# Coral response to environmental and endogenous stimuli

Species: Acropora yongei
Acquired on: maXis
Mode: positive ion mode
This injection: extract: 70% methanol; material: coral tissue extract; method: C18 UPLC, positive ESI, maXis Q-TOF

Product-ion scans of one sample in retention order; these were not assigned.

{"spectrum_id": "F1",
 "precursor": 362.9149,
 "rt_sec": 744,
 "peak_list": {"87.015": 7, "90.976": 17, "97.071": 11, "158.963": 100, "160.974": 9, "226.959": 17, "227.963": 12, "228.956": 9, "230.061": 37, "231.064": 10, "232.063": 22, "232.092": 11, "233.058": 10, "240.058": 21, "242.058": 15, "245.032": 8, "253.085": 8, "261.104": 11}}

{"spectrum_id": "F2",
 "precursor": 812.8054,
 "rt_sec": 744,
 "peak_list": {"150.128": 100, "226.951": 63, "228.953": 17, "231.138": 22, "270.975": 45, "294.939": 24, "317.935": 18, "336.925": 25, "362.930": 25, "401.944": 27, "430.914": 37, "469.923": 22, "472.902": 38, "473.003": 23, "537.912": 26, "540.896": 22, "610.907": 20, "676.865": 18}}

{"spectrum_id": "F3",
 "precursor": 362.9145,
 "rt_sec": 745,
 "peak_list": {"90.976": 20, "148.110": 10, "158.965": 100, "159.966": 9, "226.954": 7, "230.056": 31, "231.068": 8, "232.060": 20, "233.066": 10, "240.053": 9, "242.053": 10, "242.081": 6, "243.061": 7, "243.188": 11, "266.154": 11, "268.301": 12, "310.046": 8, "344.226": 5}}

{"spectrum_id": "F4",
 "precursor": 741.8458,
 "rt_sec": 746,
 "peak_list": {"158.966": 16, "181.085": 15, "200.952": 38, "226.951": 75, "228.959": 13, "242.924": 13, "265.963": 100, "266.956": 12, "294.947": 12, "334.955": 12, "336.924": 85, "362.927": 13, "369.899": 17, "401.940": 13, "404.914": 25, "430.914": 26, "511.907": 18, "514.879": 13}}

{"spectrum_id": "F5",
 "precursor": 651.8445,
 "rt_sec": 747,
 "peak_list": {"158.964": 14, "175.948": 17, "192.110": 13, "200.954": 20, "226.951": 100, "227.020": 14, "242.931": 19, "243.945": 19, "244.979": 12, "336.929": 21, "362.923": 21, "401.939": 12, "404.925": 14, "465.230": 12, "466.140": 14, "469.942": 12, "570.860": 13, "587.363": 16}}

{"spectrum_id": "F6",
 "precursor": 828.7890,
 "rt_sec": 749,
 "peak_list": {"150.123": 14, "158.966": 43, "218.915": 12, "226.952": 100, "249.165": 14, "266.957": 16, "270.981": 13, "294.942": 17, "336.929": 23, "352.900": 29, "362.928": 29, "417.932": 15, "420.893": 30, "422.880": 18, "488.882": 19, "489.909": 14, "595.880": 15, "613.344": 12}}

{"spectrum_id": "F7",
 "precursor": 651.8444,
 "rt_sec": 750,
 "peak_list": {"129.989": 11, "175.959": 12, "189.053": 11, "200.955": 11, "226.952": 100, "242.929": 13, "243.944": 18, "265.967": 22, "270.975": 11, "294.950": 14, "310.916": 14, "336.918": 11, "362.931": 22, "423.234": 12, "429.299": 15, "430.927": 13, "441.922": 12, "472.930": 13}}

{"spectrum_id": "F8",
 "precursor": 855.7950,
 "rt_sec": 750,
 "peak_list": {"129.987": 18, "158.964": 21, "175.956": 22, "226.952": 100, "265.959": 20, "362.929": 63, "363.932": 29, "378.927": 19, "379.919": 19, "381.060": 23, "404.909": 18, "430.915": 32, "447.913": 29, "472.914": 19, "490.889": 21, "515.884": 26, "582.877": 19, "633.554": 19}}

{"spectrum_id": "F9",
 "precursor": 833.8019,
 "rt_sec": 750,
 "peak_list": {"216.920": 17, "226.953": 100, "265.944": 21, "294.938": 28, "352.892": 22, "362.929": 32, "364.930": 18, "395.107": 22, "430.914": 34, "498.902": 22, "559.935": 18, "560.849": 19, "566.892": 46, "624.862": 21, "635.900": 18, "702.878": 27, "770.857": 22, "831.608": 18}}

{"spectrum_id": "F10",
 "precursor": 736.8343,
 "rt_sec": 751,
 "peak_list": {"135.004": 16, "158.968": 23, "226.952": 100, "228.953": 16, "362.923": 82, "393.906": 16, "401.934": 17, "430.914": 76, "431.905": 13, "446.889": 16, "464.871": 14, "465.262": 15, "488.874": 19, "498.903": 23, "566.889": 26, "605.905": 13, "634.889": 13, "702.856": 23}}

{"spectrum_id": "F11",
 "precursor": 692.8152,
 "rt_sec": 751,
 "peak_list": {"157.080": 16, "158.964": 44, "159.970": 14, "200.953": 21, "216.922": 38, "218.919": 15, "226.949": 100, "227.961": 21, "270.978": 25, "304.979": 16, "336.929": 47, "352.898": 21, "353.099": 15, "354.900": 24, "362.923": 41, "404.916": 37, "422.890": 26, "430.934": 17}}

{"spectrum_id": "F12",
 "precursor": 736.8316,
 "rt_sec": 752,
 "peak_list": {"135.001": 15, "226.950": 100, "256.966": 16, "294.940": 34, "321.215": 17, "362.925": 27, "362.967": 16, "363.225": 16, "367.172": 16, "378.892": 15, "430.912": 93, "432.915": 14, "472.900": 15, "498.911": 32, "634.884": 27, "636.864": 15, "668.975": 14, "702.884": 31}}

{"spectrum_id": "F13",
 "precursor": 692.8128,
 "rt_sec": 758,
 "peak_list": {"65.065": 19, "129.986": 21, "158.964": 35, "200.949": 47, "216.921": 19, "218.939": 18, "226.949": 100, "227.951": 33, "284.913": 29, "294.940": 30, "352.893": 31, "362.928": 30, "364.288": 18, "421.309": 17, "472.891": 17, "542.893": 23, "605.640": 17, "690.150": 22}}

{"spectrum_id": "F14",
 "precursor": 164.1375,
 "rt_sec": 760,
 "peak_list": {"49.957": 5, "106.065": 7, "107.071": 8, "109.057": 6, "118.064": 5, "120.082": 15, "121.087": 15, "132.082": 9, "133.088": 6, "134.095": 45, "135.103": 100, "136.106": 7, "137.111": 6, "146.095": 2, "147.087": 8, "148.111": 27, "149.121": 11, "149.149": 7}}

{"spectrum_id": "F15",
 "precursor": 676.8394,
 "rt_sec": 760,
 "peak_list": {"129.987": 17, "135.003": 11, "158.967": 12, "197.966": 11, "200.953": 100, "201.954": 10, "226.951": 14, "242.914": 12, "265.962": 43, "309.107": 12, "309.993": 12, "310.930": 13, "336.931": 51, "404.913": 10, "430.910": 22, "514.874": 10, "641.400": 10, "673.500": 11}}

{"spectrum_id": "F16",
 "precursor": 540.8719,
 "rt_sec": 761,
 "peak_list": {"111.118": 18, "129.989": 18, "132.986": 13, "135.003": 29, "158.966": 16, "163.111": 16, "200.953": 100, "203.068": 13, "225.077": 13, "226.953": 36, "243.947": 12, "281.136": 14, "298.911": 12, "310.927": 14, "337.924": 16, "385.179": 12, "499.282": 17, "538.571": 14}}

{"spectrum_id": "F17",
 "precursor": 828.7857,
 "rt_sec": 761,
 "peak_list": {"158.964": 29, "200.955": 26, "216.928": 22, "226.952": 100, "242.929": 15, "265.964": 19, "336.939": 40, "352.898": 28, "362.927": 28, "410.888": 18, "420.887": 38, "430.916": 40, "540.882": 15, "557.415": 14, "715.403": 17, "759.503": 14, "773.504": 15, "774.825": 16}}

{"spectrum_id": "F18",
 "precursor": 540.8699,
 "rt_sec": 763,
 "peak_list": {"125.059": 8, "129.990": 22, "130.996": 9, "132.986": 9, "135.001": 9, "158.963": 16, "160.968": 13, "174.936": 9, "200.953": 100, "214.955": 12, "226.951": 24, "244.969": 10, "265.965": 11, "269.016": 11, "413.194": 11, "498.765": 10, "502.514": 9, "539.356": 10}}

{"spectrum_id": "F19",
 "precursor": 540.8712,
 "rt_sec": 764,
 "peak_list": {"129.983": 24, "130.984": 14, "135.000": 12, "135.079": 11, "138.060": 10, "158.962": 14, "176.975": 10, "198.974": 14, "200.949": 100, "218.916": 9, "226.952": 18, "242.926": 13, "265.966": 31, "301.214": 17, "334.170": 13, "362.923": 11, "367.185": 11, "538.376": 12}}

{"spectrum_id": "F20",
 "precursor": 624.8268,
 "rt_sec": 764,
 "peak_list": {"107.970": 15, "158.958": 15, "197.968": 14, "200.958": 27, "216.918": 42, "218.921": 22, "226.952": 100, "231.106": 12, "265.957": 25, "281.921": 11, "302.213": 15, "336.921": 11, "341.368": 12, "362.922": 12, "422.862": 16, "430.909": 14, "446.343": 13, "623.246": 13}}

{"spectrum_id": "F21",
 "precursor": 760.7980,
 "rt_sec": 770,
 "peak_list": {"158.967": 13, "200.952": 12, "216.923": 28, "226.954": 100, "228.968": 14, "229.972": 13, "281.929": 12, "294.941": 11, "336.913": 16, "336.936": 11, "352.891": 17, "354.894": 32, "393.293": 12, "413.270": 11, "424.705": 10, "430.906": 20, "498.904": 15, "582.892": 10}}

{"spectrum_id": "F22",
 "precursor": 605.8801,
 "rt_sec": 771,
 "peak_list": {"107.976": 15, "158.963": 31, "197.976": 13, "200.951": 100, "226.950": 36, "232.055": 11, "242.052": 14, "242.921": 11, "265.959": 42, "267.958": 11, "294.933": 12, "310.928": 13, "336.921": 23, "355.064": 15, "362.932": 13, "419.183": 11, "421.902": 12, "445.948": 15}}

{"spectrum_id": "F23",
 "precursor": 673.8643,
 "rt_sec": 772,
 "peak_list": {"158.963": 11, "174.951": 11, "200.949": 100, "226.951": 51, "237.115": 11, "264.940": 15, "265.963": 79, "310.935": 11, "311.002": 11, "334.965": 14, "336.926": 56, "362.924": 13, "393.295": 18, "401.932": 11, "404.911": 13, "438.891": 12, "447.892": 12, "521.291": 15}}

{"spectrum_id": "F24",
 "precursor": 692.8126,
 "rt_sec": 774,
 "peak_list": {"158.961": 15, "176.008": 14, "200.954": 26, "216.924": 22, "226.952": 100, "227.949": 28, "268.966": 14, "275.232": 13, "287.119": 13, "335.052": 15, "336.919": 25, "352.895": 29, "362.915": 13, "430.906": 16, "469.923": 13, "504.874": 17, "676.870": 16, "689.513": 16}}

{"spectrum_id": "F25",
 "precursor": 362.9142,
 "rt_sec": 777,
 "peak_list": {"90.977": 33, "158.965": 100, "160.970": 6, "181.085": 5, "212.052": 8, "226.950": 16, "227.948": 6, "229.197": 6, "230.061": 35, "231.067": 10, "232.059": 9, "240.055": 13, "241.057": 9, "242.050": 12, "243.071": 4, "246.136": 4, "344.238": 7, "361.172": 8}}

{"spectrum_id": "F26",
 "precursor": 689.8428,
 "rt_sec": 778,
 "peak_list": {"129.996": 16, "158.967": 27, "200.954": 18, "226.949": 100, "265.959": 18, "294.938": 18, "336.923": 16, "352.914": 17, "362.919": 40, "401.944": 16, "419.345": 15, "420.885": 40, "430.917": 33, "488.876": 29, "498.901": 30, "537.903": 21, "539.919": 15, "540.891": 22}}

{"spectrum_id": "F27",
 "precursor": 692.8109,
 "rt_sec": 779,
 "peak_list": {"129.985": 16, "158.966": 43, "176.008": 14, "216.926": 27, "216.952": 18, "218.920": 16, "226.952": 100, "251.123": 15, "276.931": 16, "286.902": 18, "294.168": 14, "336.928": 27, "352.904": 27, "421.907": 14, "446.890": 14, "540.878": 14, "566.895": 17, "690.148": 14}}

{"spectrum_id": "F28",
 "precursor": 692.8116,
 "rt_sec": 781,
 "peak_list": {"129.990": 14, "137.058": 14, "158.967": 29, "200.949": 22, "216.926": 24, "217.936": 13, "218.920": 30, "226.952": 100, "227.962": 20, "270.979": 15, "336.930": 18, "352.906": 15, "354.897": 13, "362.937": 23, "430.922": 13, "540.898": 18, "595.139": 13, "680.894": 15}}

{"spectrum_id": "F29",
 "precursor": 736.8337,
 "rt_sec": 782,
 "peak_list": {"158.966": 38, "200.948": 9, "207.068": 9, "226.950": 100, "227.966": 9, "258.890": 9, "294.934": 13, "352.884": 9, "362.924": 46, "430.916": 37, "498.904": 26, "566.895": 17, "566.942": 12, "583.878": 11, "634.883": 19, "666.850": 9, "702.861": 19, "703.840": 10}}

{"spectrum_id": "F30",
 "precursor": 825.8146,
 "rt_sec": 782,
 "peak_list": {"158.959": 52, "199.954": 19, "200.943": 20, "226.951": 100, "282.081": 20, "352.981": 18, "362.925": 26, "401.928": 19, "430.913": 33, "469.904": 18, "498.896": 20, "537.919": 17, "556.852": 40, "624.851": 30, "690.904": 20, "692.869": 25, "776.842": 18, "780.825": 22}}

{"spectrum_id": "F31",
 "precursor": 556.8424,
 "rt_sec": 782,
 "peak_list": {"90.972": 13, "107.969": 16, "141.958": 14, "147.001": 18, "147.997": 18, "158.966": 55, "200.955": 36, "216.924": 100, "217.938": 13, "226.952": 54, "228.968": 15, "230.927": 31, "235.058": 15, "235.134": 12, "299.919": 15, "336.932": 15, "366.904": 19, "409.146": 15}}

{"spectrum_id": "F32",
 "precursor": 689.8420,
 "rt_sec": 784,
 "peak_list": {"158.962": 70, "226.951": 100, "265.956": 33, "284.990": 21, "294.937": 26, "352.897": 29, "353.921": 19, "362.920": 59, "404.921": 39, "420.881": 28, "430.912": 71, "485.038": 20, "488.882": 25, "540.885": 22, "608.869": 38, "624.827": 20, "678.842": 20, "686.965": 21}}

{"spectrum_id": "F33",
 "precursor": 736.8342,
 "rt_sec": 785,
 "peak_list": {"90.979": 5, "158.961": 8, "218.912": 5, "226.948": 100, "294.936": 22, "336.920": 5, "362.920": 34, "363.929": 5, "380.896": 5, "430.909": 28, "431.908": 8, "445.253": 6, "498.900": 18, "558.858": 5, "566.422": 5, "566.887": 30, "634.877": 11, "702.860": 28}}

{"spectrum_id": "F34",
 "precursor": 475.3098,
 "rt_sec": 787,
 "peak_list": {"106.948": 23, "135.000": 36, "153.052": 15, "158.966": 33, "159.975": 16, "175.003": 6, "200.947": 100, "220.012": 8, "226.948": 14, "263.137": 15, "271.985": 14, "277.136": 14, "339.150": 18, "469.385": 9, "472.513": 6, "473.193": 12}}

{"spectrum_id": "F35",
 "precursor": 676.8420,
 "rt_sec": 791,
 "peak_list": {"158.965": 8, "200.953": 39, "226.951": 45, "242.923": 23, "294.941": 8, "336.927": 100, "362.926": 12, "404.911": 59, "405.919": 12, "406.932": 9, "430.911": 17, "446.889": 11, "469.929": 11, "472.902": 44, "498.894": 13, "540.885": 23, "582.880": 11, "650.859": 9}}

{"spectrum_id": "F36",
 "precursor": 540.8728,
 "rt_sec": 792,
 "peak_list": {"90.987": 6, "91.990": 7, "158.978": 20, "198.999": 6, "200.972": 100, "201.972": 8, "202.974": 7, "226.973": 31, "242.964": 12, "246.971": 6, "268.971": 6, "272.965": 7, "288.953": 6, "328.187": 8, "336.967": 6, "379.251": 6, "446.959": 7, "479.339": 6}}

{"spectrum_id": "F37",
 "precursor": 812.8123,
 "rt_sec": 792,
 "peak_list": {"158.984": 29, "184.091": 16, "200.974": 31, "226.974": 100, "242.954": 77, "336.961": 90, "356.969": 20, "362.965": 33, "378.957": 18, "404.957": 99, "430.957": 48, "446.943": 24, "472.956": 72, "540.961": 39, "634.971": 18, "650.933": 17, "681.444": 16, "695.087": 17}}

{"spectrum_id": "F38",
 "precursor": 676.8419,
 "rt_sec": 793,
 "peak_list": {"90.989": 12, "158.986": 16, "200.973": 100, "201.984": 15, "226.972": 49, "242.948": 13, "242.969": 11, "265.994": 14, "266.998": 12, "268.975": 16, "308.918": 11, "336.960": 63, "340.971": 12, "356.945": 12, "466.941": 11, "472.933": 16, "508.924": 11, "540.957": 14}}

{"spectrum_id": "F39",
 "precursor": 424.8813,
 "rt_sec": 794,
 "peak_list": {"158.979": 25, "167.076": 15, "171.989": 18, "220.955": 100, "226.973": 12, "232.941": 9, "236.154": 16, "271.910": 16, "288.955": 16, "290.921": 13, "293.074": 11, "315.113": 20, "357.221": 12, "363.910": 17, "368.220": 9}}

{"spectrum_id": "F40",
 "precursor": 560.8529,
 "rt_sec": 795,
 "peak_list": {"95.921": 12, "106.953": 13, "158.962": 45, "194.931": 15, "200.948": 11, "220.934": 66, "226.951": 21, "246.944": 10, "288.921": 100, "296.968": 10, "317.101": 11, "336.938": 13, "356.926": 17, "381.191": 12, "390.161": 11, "416.878": 10, "434.871": 12, "486.892": 15}}

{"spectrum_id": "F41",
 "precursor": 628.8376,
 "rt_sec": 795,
 "peak_list": {"158.963": 9, "200.954": 9, "220.935": 30, "272.940": 8, "278.898": 10, "288.922": 100, "289.929": 9, "290.921": 8, "294.935": 9, "334.904": 8, "356.897": 18, "356.912": 13, "398.841": 10, "398.905": 10, "404.914": 11, "418.874": 9, "467.869": 8, "572.807": 9}}

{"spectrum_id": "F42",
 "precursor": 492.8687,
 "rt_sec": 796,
 "peak_list": {"123.086": 16, "158.959": 13, "216.929": 12, "220.936": 100, "221.943": 12, "238.947": 11, "254.902": 11, "288.923": 67, "289.917": 27, "292.861": 11, "350.902": 14, "380.897": 11, "388.316": 13, "389.066": 11, "418.918": 15, "426.804": 18, "453.824": 11, "487.267": 11}}

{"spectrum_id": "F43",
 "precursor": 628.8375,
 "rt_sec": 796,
 "peak_list": {"158.964": 34, "174.957": 17, "220.935": 53, "226.955": 39, "237.082": 17, "238.952": 21, "276.900": 16, "278.888": 20, "288.923": 100, "312.145": 17, "324.856": 17, "356.916": 16, "386.655": 17, "393.909": 27, "418.889": 17, "448.830": 18, "490.810": 19, "596.332": 17}}

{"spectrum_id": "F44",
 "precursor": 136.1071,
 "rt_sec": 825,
 "peak_list": {"93.060": 19, "106.064": 18, "107.081": 17, "118.066": 19, "118.963": 7, "119.074": 11, "120.078": 45, "120.898": 18, "121.089": 100, "122.090": 22, "124.092": 13, "132.955": 15, "136.109": 5}}
